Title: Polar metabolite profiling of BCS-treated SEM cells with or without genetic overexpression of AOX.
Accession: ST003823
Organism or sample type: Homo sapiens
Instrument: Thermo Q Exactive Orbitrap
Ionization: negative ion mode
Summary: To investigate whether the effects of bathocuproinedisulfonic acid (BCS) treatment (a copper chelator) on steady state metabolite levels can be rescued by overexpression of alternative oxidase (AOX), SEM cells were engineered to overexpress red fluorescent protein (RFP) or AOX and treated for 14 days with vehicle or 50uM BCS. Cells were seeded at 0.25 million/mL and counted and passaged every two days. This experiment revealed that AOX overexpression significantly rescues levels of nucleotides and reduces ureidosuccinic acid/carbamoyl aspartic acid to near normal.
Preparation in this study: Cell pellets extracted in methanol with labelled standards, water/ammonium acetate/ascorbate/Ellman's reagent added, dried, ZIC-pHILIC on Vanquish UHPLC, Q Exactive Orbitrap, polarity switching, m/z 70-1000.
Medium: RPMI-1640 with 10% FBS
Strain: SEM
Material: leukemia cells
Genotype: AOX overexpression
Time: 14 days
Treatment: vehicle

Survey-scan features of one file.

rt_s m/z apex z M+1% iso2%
64 94.981 1.8e6 - - -
66 91.022 2.6e6 - - -
72 94.980 1.8e6 - - -
77 94.981 1.8e6 - - -
103 91.022 2.7e6 - - -
106 885.555 6.4e6 1 51 28
107 654.304 4.5e6 1 26 5
108 325.184 2.7e7 1 19 4
108 339.200 5.4e6 1 19 -
108 788.550 5.1e6 1 47 15
109 311.169 3.8e7 1 19 4
109 297.153 2.3e7 1 15 5
109 283.264 8.5e6 1 17 -
109 766.545 1.8e6 1 60 -
110 255.233 9.8e6 1 21 1
112 333.014 4.6e7 1 16 9
112 306.985 3.0e7 - - -
112 847.006 2.2e7 1 34 25
112 227.021 7.2e6 - - -
112 382.005 5.3e6 1 11 -
112 425.995 4.9e6 - - -
112 351.978 4.1e6 - - -
112 349.009 2.9e6 - - -
112 352.971 2.6e6 1 20 -
112 155.993 2.0e6 - - -
112 265.029 1.7e6 - - -
113 379.006 3.5e8 1 17 8
113 422.996 3.4e8 1 19 8
113 226.018 7.8e7 - - -
113 153.997 4.6e7 1 6 -
113 350.975 2.9e7 - - -
113 242.013 2.0e7 1 11 -
113 152.989 6.9e6 - - -
113 347.034 5.4e6 - - -
113 454.968 4.8e6 1 19 -
113 364.987 4.3e6 1 16 -
113 332.006 4.2e6 - - -
113 228.014 4.0e6 1 8 -
113 307.989 3.5e6 1 10 11
113 308.981 2.8e6 1 14 -
113 169.992 2.4e6 - - -
113 180.012 1.8e6 - - -
113 850.006 1.6e6 - - -
113 260.992 1.5e6 1 14 -
113 792.544 1.3e6 1 43 -
114 374.245 4.8e6 1 19 -
115 408.980 2.7e6 - - -
116 293.176 4.3e6 1 18 -
116 274.002 1.9e6 - - -
116 820.575 2.5e6 1 53 -
116 309.171 1.9e6 1 20 -
116 846.593 1.6e6 - - -
116 848.608 1.4e6 1 38 -
116 456.973 1.4e6 - - -
119 547.962 1.2e7 1 24 39
119 763.566 1.4e6 - - -
122 171.139 2.8e6 - - -
124 157.123 1.1e7 1 10 -
126 289.101 2.0e6 1 18 3
127 192.049 9.1e6 1 11 4
127 333.092 6.2e6 1 18 4
127 165.041 3.5e6 - - -
128 143.108 5.1e6 1 9 -
133 242.176 3.1e7 1 14 1
134 394.965 3.3e6 - - -
134 457.053 2.3e6 1 23 9
134 94.980 2.1e6 - - -
136 129.092 4.9e6 1 8 -
137 153.023 1.8e6 1 4 6
139 228.160 3.8e6 1 14 -
140 129.056 3.4e6 1 5 -
140 236.002 1.6e6 1 10 5
140 503.981 1.3e6 1 27 8
142 135.056 3.2e7 1 8 -
142 155.986 2.6e7 1 7 32
142 115.076 7.2e6 1 5 -
142 125.988 5.7e6 - - -
142 199.976 4.2e6 1 7 33
142 161.036 3.4e6 1 8 -
142 237.051 2.1e6 1 12 -
142 165.067 2.1e6 1 8 -
142 121.041 1.8e6 - - -
142 127.985 1.8e6 - - -
149 94.980 1.9e6 - - -
155 170.001 1.5e6 - - -
161 91.022 2.9e6 - - -
163 94.980 2.1e6 - - -
166 138.020 2.1e6 - - -
167 94.980 2.1e6 - - -
169 170.001 9.4e6 1 8 -
170 171.998 3.0e6 1 11 -
172 120.999 1.1e7 - - -
172 149.997 3.4e6 - - -
172 161.989 1.6e6 - - -
173 94.980 2.2e6 - - -
176 222.982 1.9e7 - - -
176 446.971 1.7e7 1 18 7
178 179.995 5.6e6 - - -
178 147.020 2.8e6 - - -
179 150.002 1.4e6 - - -
